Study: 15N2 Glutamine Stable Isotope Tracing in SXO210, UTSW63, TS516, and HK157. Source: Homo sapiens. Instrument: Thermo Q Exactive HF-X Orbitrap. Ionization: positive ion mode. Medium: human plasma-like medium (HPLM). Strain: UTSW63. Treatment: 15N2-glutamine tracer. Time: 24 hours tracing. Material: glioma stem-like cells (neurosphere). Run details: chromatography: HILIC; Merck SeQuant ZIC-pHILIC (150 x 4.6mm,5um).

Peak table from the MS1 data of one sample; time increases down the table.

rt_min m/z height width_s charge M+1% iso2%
11.02 316.949 2.8e4 34 - - -
11.02 209.012 2.7e4 41 - - -
11.02 306.856 2.3e4 47 - - -
11.02 121.101 2.0e4 13 - - -
11.02 313.112 2.0e4 6 - - -
11.04 230.915 2.8e4 15 - - -
11.04 321.912 2.3e4 36 - - -
11.04 584.353 2.3e4 12 - - -
11.04 73.076 2.2e4 42 - - -
11.04 370.120 2.1e4 41 - - -
11.04 93.070 2.1e4 20 - - -
11.04 466.139 2.0e4 9 - - -
11.06 158.165 2.2e4 47 - - -
11.08 202.885 2.9e4 46 - - -
11.08 178.985 2.3e4 49 - - -
11.10 314.145 3.0e4 47 - - -
11.10 376.837 2.8e4 35 - - -
11.10 193.133 2.3e4 32 - - -
11.10 376.992 2.1e4 20 - - -
11.12 122.073 2.8e4 67 - - -
11.12 202.068 2.7e4 68 - - -
11.12 339.036 2.3e4 21 - - -
11.12 151.115 2.0e4 32 - - -
11.14 366.029 3.3e4 7 - - -
11.14 424.100 2.9e4 11 - - -
11.14 234.909 2.6e4 19 - - -
11.14 388.011 2.6e4 6 - - -
11.16 328.073 1.3e5 11 - - -
11.16 344.048 7.4e4 9 - - -
11.16 199.998 6.3e4 80 - - -
11.16 302.821 3.5e4 12 - - -
11.16 122.088 2.4e4 22 - - -
11.16 82.026 2.4e4 13 - - -
11.16 354.856 2.0e4 25 - - -
11.16 92.057 2.0e4 27 - - -
11.18 306.091 1.3e5 9 - - -
11.18 350.056 4.4e4 8 - - -
11.18 178.035 2.6e4 47 - - -
11.18 297.099 2.5e4 12 - - -
11.18 262.863 2.1e4 18 - - -
11.18 241.091 2.1e4 7 - - -
11.18 296.823 2.1e4 9 - - -
11.18 167.996 2.0e4 19 - - -
11.20 650.393 2.0e4 12 - - -
11.20 239.105 2.0e4 15 - - -
11.21 90.074 3.5e4 7 - - -
11.21 284.847 2.9e4 8 - - -
11.23 108.044 2.0e4 22 - - -
11.25 164.127 1.0e5 30 - - -
11.25 290.883 2.4e4 28 - - -
11.25 235.079 2.3e4 46 - - -
11.27 203.149 9.8e4 16 - - -
11.29 128.070 5.9e4 18 - - -
11.29 134.117 2.7e4 32 - - -
11.29 156.990 2.6e4 77 - - -
11.29 382.846 2.2e4 12 - - -
11.29 356.068 2.2e4 27 - - -
11.29 393.978 1.9e4 14 - - -
11.31 266.864 4.9e4 87 - - -
11.31 90.074 3.8e4 7 - - -
11.31 159.112 2.3e4 71 - - -
11.31 89.086 2.1e4 72 - - -
11.33 122.088 2.6e4 44 - - -
11.33 239.138 2.2e4 18 - - -
11.35 200.967 2.7e4 46 - - -
11.35 85.076 2.7e4 64 - - -
11.35 234.909 2.3e4 21 - - -
11.35 123.079 2.1e4 14 - - -
11.35 127.050 2.0e4 12 - - -
11.35 281.050 2.0e4 19 - - -
11.37 298.186 1.0e5 23 - - -
11.37 268.131 2.3e4 7 - - -
11.37 216.978 2.1e4 12 - - -
11.37 120.966 2.0e4 9 - - -
11.37 94.065 2.0e4 36 - - -
11.39 250.891 5.1e4 102 - - -
11.39 148.096 2.5e4 8 - - -
11.39 396.914 2.0e4 11 - - -
11.41 200.102 2.3e4 30 - - -
11.41 118.110 2.2e4 11 - - -
11.45 376.837 3.1e4 15 - - -
11.45 340.880 2.2e4 9 - - -
11.45 213.122 1.9e4 14 - - -
11.47 189.159 2.0e5 18 1 11 -
11.47 141.065 2.7e4 12 - - -
11.49 545.977 3.7e4 23 - - -
11.49 107.966 3.3e4 7 - - -
11.49 107.085 2.9e4 127 - - -
11.51 523.995 1.7e5 18 - - -
11.51 90.074 4.3e4 11 - - -
11.51 94.045 3.0e4 15 - - -
11.51 563.975 3.0e4 15 - - -
11.51 449.112 2.5e4 23 - - -
11.51 218.936 2.5e4 45 - - -
11.51 319.875 2.2e4 35 - - -
11.51 306.856 2.0e4 11 - - -
11.53 122.056 6.2e4 25 - - -
11.53 185.128 3.2e4 14 - - -
11.53 114.892 2.0e4 12 - - -
11.55 162.033 1.6e5 39 - - -
11.55 545.964 3.1e4 23 - - -
11.55 339.970 2.5e4 22 - - -
11.55 145.007 2.3e4 12 - - -
11.57 369.248 6.1e4 18 - - -
11.57 646.984 3.0e4 14 - - -
11.57 157.096 2.6e4 6 - - -
11.57 406.011 2.6e4 12 - - -
11.57 224.062 2.4e4 6 - - -
11.57 270.953 2.3e4 18 - - -
11.57 239.105 2.0e4 7 - - -
11.59 640.976 4.5e4 9 - - -
11.59 598.065 4.0e4 12 - - -
11.59 169.133 3.3e4 49 - - -
11.59 662.957 3.2e4 14 - - -
11.59 110.060 3.0e4 57 - - -
11.59 426.989 2.9e4 12 - - -
11.59 198.006 2.0e4 7 - - -
11.61 97.028 7.4e4 11 - - -
11.61 76.075 3.5e4 26 - - -
11.61 370.120 2.3e4 47 - - -
11.61 127.086 2.2e4 9 - - -
11.62 405.007 2.6e5 11 - - -
11.62 603.020 1.1e5 13 - - -
11.62 625.003 8.0e4 12 - - -
11.62 618.994 4.9e4 11 - - -
11.62 72.081 3.5e4 19 - - -
11.62 412.887 2.8e4 16 - - -
11.62 124.058 2.2e4 26 - - -
11.64 365.206 2.6e4 37 - - -
11.64 242.877 2.4e4 5 - - -
11.64 335.014 2.4e4 23 - - -
11.66 341.002 3.4e4 7 - - -
11.66 381.078 2.4e4 74 - - -
11.66 336.943 2.0e4 19 - - -
11.68 193.001 7.3e4 113 - - -
11.70 172.152 5.3e4 20 - - -
11.70 193.133 2.8e4 36 - - -
11.70 115.050 2.0e4 20 - - -
11.72 196.877 2.4e4 40 - - -
11.74 80.954 3.1e4 94 - - -
11.74 518.898 2.7e4 9 - - -
11.74 233.967 2.5e4 18 - - -
11.74 143.106 2.4e4 32 - - -
11.74 234.909 2.4e4 16 - - -
11.74 107.966 2.3e4 23 - - -
11.74 495.881 2.2e4 20 - - -
11.74 328.160 2.1e4 6 - - -
11.76 134.100 4.3e4 16 - - -
11.76 390.981 3.3e4 22 - - -
11.76 117.073 3.1e4 21 - - -
11.76 386.151 2.6e4 9 - - -
11.76 352.936 2.6e4 9 - - -
11.76 454.857 2.4e4 18 - - -
11.76 195.087 2.0e4 11 - - -
11.78 455.812 2.5e4 30 - - -
11.78 157.097 2.3e4 14 - - -
11.80 394.946 2.5e4 19 - - -
11.80 85.051 2.5e4 20 - - -
11.82 97.076 4.1e4 51 - - -
11.82 168.945 3.8e4 64 - - -
11.82 290.883 2.5e4 9 - - -
11.82 122.073 2.3e4 19 - - -
11.82 404.175 2.1e4 13 - - -
11.82 128.081 2.0e4 13 - - -
11.84 208.934 3.6e4 53 - - -
11.84 224.907 3.3e4 48 - - -
11.84 118.064 3.3e4 25 - - -
11.84 175.118 2.7e4 35 - - -
11.84 163.018 2.5e4 47 - - -
11.86 224.841 5.8e4 18 - - -
11.86 313.112 2.5e4 55 - - -
11.86 151.115 2.5e4 19 - - -
11.88 136.061 1.9e5 102 - - -
11.88 115.086 1.5e5 22 - - -
11.92 339.969 2.6e4 32 - - -
11.92 466.138 2.5e4 37 - - -
11.92 93.070 2.0e4 7 - - -
11.94 331.943 2.3e4 35 - - -
11.96 170.096 6.0e4 27 - - -
11.96 206.066 3.5e4 32 - - -
11.96 303.901 2.6e4 12 - - -
11.96 184.144 2.5e4 9 - - -
11.96 315.066 2.5e4 40 - - -
11.96 134.081 2.0e4 14 - - -
11.96 108.044 1.9e4 14 - - -
11.98 236.898 2.5e4 9 - - -
11.98 171.131 2.5e4 54 - - -
11.98 510.837 2.5e4 19 - - -
11.98 89.055 2.3e4 51 - - -
11.98 179.989 2.2e4 44 - - -
11.98 281.037 2.1e4 39 - - -
11.98 127.050 2.0e4 8 - - -
11.98 112.075 1.9e4 12 - - -
12.00 153.063 7.2e4 16 - - -
12.01 314.145 3.5e4 34 - - -
12.01 172.115 3.1e4 9 - - -
12.01 360.863 3.0e4 14 - - -
12.01 352.970 2.8e4 64 - - -
12.01 139.987 2.6e4 40 - - -
12.01 180.894 2.5e4 8 - - -
12.01 138.066 2.3e4 12 - - -
12.01 371.117 2.0e4 13 - - -
12.03 432.885 2.7e4 7 - - -
12.03 400.885 2.0e4 8 - - -
12.05 365.206 2.5e4 26 - - -
12.05 193.133 2.5e4 12 - - -
12.05 299.922 2.4e4 22 - - -
12.05 240.994 2.0e4 22 - - -
12.07 368.999 3.9e4 51 - - -
12.07 116.107 2.6e4 13 - - -
12.07 247.003 2.0e4 18 - - -
12.09 204.097 2.3e4 22 - - -
12.11 132.076 9.7e4 12 - - -
12.11 122.107 5.0e4 15 - - -
12.11 190.071 3.5e4 15 - - -
12.11 118.064 2.9e4 7 - - -
12.11 281.050 2.5e4 12 - - -
12.11 156.113 2.5e4 12 - - -
12.11 122.074 2.4e4 20 - - -
12.11 386.152 2.3e4 14 - - -
12.11 336.943 2.1e4 13 - - -
12.13 412.887 2.9e4 43 - - -
12.13 124.058 2.6e4 13 - - -
12.13 245.070 2.4e4 8 - - -
12.13 420.831 2.3e4 16 - - -
12.15 160.096 2.7e4 36 - - -
12.15 404.175 2.4e4 13 - - -
12.15 387.149 2.2e4 14 - - -
12.15 123.080 2.0e4 9 - - -
12.17 148.060 3.0e4 21 - - -
12.17 256.857 2.6e4 21 - - -
12.17 209.012 2.3e4 16 - - -
12.17 276.195 2.0e4 51 - - -
12.19 456.817 4.2e4 15 - - -
12.19 512.782 3.3e4 23 - - -
12.21 200.862 7.2e4 22 - - -
12.21 178.880 5.1e4 22 - - -
12.21 240.883 4.4e4 15 - - -
12.21 216.836 4.1e4 14 - - -
12.23 162.906 8.0e4 22 - - -
12.23 184.888 4.6e4 27 - - -
12.23 83.061 3.0e4 19 - - -
12.23 177.086 2.5e4 27 - - -
12.23 379.873 2.4e4 18 - - -
12.23 574.761 2.2e4 11 - - -
12.25 90.074 4.7e4 19 - - -
12.25 496.809 2.9e4 15 - - -
12.27 122.106 6.5e4 44 - - -
12.27 472.789 3.2e4 28 - - -
12.27 194.854 2.8e4 20 - - -
12.27 194.997 2.7e4 29 - - -
12.27 274.993 2.7e4 15 - - -
12.27 118.110 2.5e4 154 - - -
12.29 108.044 2.7e4 22 - - -
12.29 105.074 2.3e4 9 - - -
12.29 454.856 2.1e4 27 - - -
12.31 224.062 3.1e4 58 - - -
12.31 118.065 3.0e4 9 - - -
12.31 200.967 2.7e4 41 - - -
12.31 122.085 2.7e4 16 - - -
12.31 233.967 2.7e4 39 - - -
12.33 316.953 2.9e4 11 - - -
12.33 529.970 2.8e4 18 - - -
12.33 476.794 2.5e4 13 - - -
12.33 234.909 2.5e4 30 - - -
12.33 250.037 2.1e4 20 - - -
12.35 104.107 4.9e4 7 - - -
12.37 290.268 3.5e4 8 - - -
12.37 449.112 2.5e4 39 - - -
12.37 118.064 2.2e4 18 - - -
12.38 90.074 4.4e4 5 - - -
12.38 394.946 3.7e4 7 - - -
12.38 313.112 2.8e4 13 - - -
12.38 149.059 2.7e4 81 - - -
12.38 197.053 2.6e4 6 - - -
12.38 245.070 2.5e4 29 - - -
12.38 352.935 2.4e4 14 - - -
12.38 281.050 2.3e4 21 - - -
12.38 386.151 2.0e4 29 - - -
12.38 393.907 2.0e4 37 - - -
12.40 299.942 3.4e4 33 - - -
12.40 526.811 3.1e4 97 - - -
12.40 158.165 2.8e4 20 - - -
12.40 138.066 1.9e4 13 - - -
12.42 122.056 5.6e4 20 - - -
12.42 178.985 2.8e4 19 - - -
12.42 195.087 2.4e4 8 - - -
12.42 141.065 2.3e4 35 - - -
12.42 124.058 2.2e4 7 - - -
12.44 195.122 3.8e4 68 - - -
12.44 252.048 3.6e4 37 - - -
12.44 335.014 3.2e4 18 - - -
12.44 588.799 2.8e4 25 - - -
12.44 448.834 2.1e4 6 - - -
12.46 465.141 6.7e4 137 - - -
12.46 122.088 3.1e4 54 - - -
12.46 130.061 2.8e4 9 - - -
12.46 80.954 2.0e4 7 - - -
12.48 536.858 2.4e4 8 - - -
12.50 372.070 2.7e4 37 - - -
12.50 93.070 2.5e4 15 - - -
12.52 139.061 3.5e4 34 - - -
12.52 166.051 2.8e4 50 - - -
12.52 512.771 2.1e4 11 - - -
12.52 156.113 2.0e4 8 - - -
12.54 449.113 3.2e4 6 - - -
12.54 89.079 2.9e4 42 - - -
12.54 476.795 2.6e4 20 - - -
12.54 200.102 2.6e4 7 - - -
12.54 628.379 2.6e4 20 - - -
12.54 370.121 2.6e4 41 - - -
12.54 153.980 2.4e4 13 - - -
12.54 82.026 2.0e4 14 - - -
12.54 112.112 2.0e4 9 - - -
12.54 297.099 2.0e4 28 - - -
12.56 90.074 4.3e4 8 - - -
12.56 338.340 3.4e4 54 - - -
12.56 390.981 3.2e4 60 - - -
12.56 339.969 3.2e4 53 - - -
12.56 171.131 2.9e4 23 - - -
12.56 584.353 2.8e4 13 - - -
12.56 132.084 2.5e4 42 - - -
12.56 694.418 2.2e4 8 - - -
12.56 87.044 2.0e4 9 - - -
12.56 172.115 2.0e4 12 - - -
12.58 110.071 2.3e4 33 - - -
12.58 316.954 2.2e4 14 - - -
12.60 246.180 1.2e5 23 - - -
12.60 167.048 2.8e4 22 - - -
12.60 98.918 2.8e4 20 - - -
12.60 247.003 2.7e4 25 - - -
12.60 802.754 2.6e4 41 - - -
12.60 85.028 2.5e4 14 - - -
12.60 222.087 2.4e4 15 - - -
12.60 307.017 2.0e4 8 - - -
12.60 392.909 2.0e4 6 - - -
12.62 156.990 3.1e4 42 - - -
12.62 178.985 2.3e4 11 - - -
12.62 127.050 2.0e4 30 - - -
12.64 224.837 6.8e4 34 - - -
12.64 184.919 6.2e4 28 - - -
12.64 281.037 2.7e4 8 - - -
12.64 205.067 2.6e4 11 - - -
12.64 303.902 2.1e4 11 - - -
12.66 652.839 4.0e4 15 - - -
12.66 312.943 2.9e4 14 - - -
12.66 160.060 2.0e4 12 - - -
12.70 166.086 3.5e4 32 - - -
12.70 365.206 3.3e4 20 - - -
12.70 314.145 3.2e4 63 - - -
12.70 115.094 2.8e4 18 - - -
12.70 201.071 1.9e4 12 - - -
12.72 122.088 2.8e4 67 - - -
12.72 134.117 2.8e4 14 - - -
12.72 85.051 2.6e4 44 - - -
12.72 148.096 2.2e4 20 - - -
12.74 108.044 2.1e4 7 - - -
12.75 276.070 5.6e4 12 - - -
12.75 425.976 5.6e4 9 - - -
12.75 83.061 4.3e4 41 - - -
12.75 286.054 4.2e4 7 - - -
12.75 109.101 3.9e4 33 - - -
12.75 485.985 3.3e4 8 - - -
12.75 388.991 2.8e4 57 - - -
12.75 441.950 2.8e4 7 - - -
12.75 454.867 2.2e4 12 - - -
12.75 197.053 2.0e4 25 - - -
12.77 304.065 1.0e5 11 - - -
12.77 479.977 3.4e4 6 - - -
12.77 294.917 2.9e4 7 - - -
12.77 104.107 2.8e4 9 - - -
12.77 180.991 2.1e4 35 - - -
12.77 142.086 2.0e4 11 - - -
12.79 366.039 1.9e5 11 1 20 -
12.79 382.013 1.4e5 9 - - -
12.79 194.044 9.2e4 9 - - -
12.79 403.995 8.3e4 11 - - -
12.79 212.054 7.1e4 11 - - -
12.79 388.021 6.8e4 11 - - -
12.79 122.078 5.9e4 19 - - -
12.79 202.068 3.2e4 34 - - -
12.79 501.959 2.9e4 8 - - -
12.79 241.091 2.1e4 39 - - -
12.79 122.073 2.0e4 12 - - -
12.81 208.169 7.6e4 28 - - -
12.81 464.003 5.7e4 13 - - -
12.81 258.060 5.0e4 7 - - -
12.81 232.997 4.0e4 30 - - -
12.81 276.195 3.2e4 9 - - -
12.81 397.987 3.0e4 9 - - -
12.81 121.101 2.6e4 32 - - -
12.81 606.366 2.6e4 20 - - -
12.81 419.968 2.4e4 9 - - -
12.83 122.083 1.5e5 6 - - -
12.83 74.097 8.2e4 15 - - -
12.83 237.115 4.8e4 51 - - -
12.83 581.971 4.4e4 12 - - -
12.83 149.059 3.4e4 13 - - -
12.83 134.936 3.3e4 35 - - -
12.83 597.946 3.2e4 8 - - -
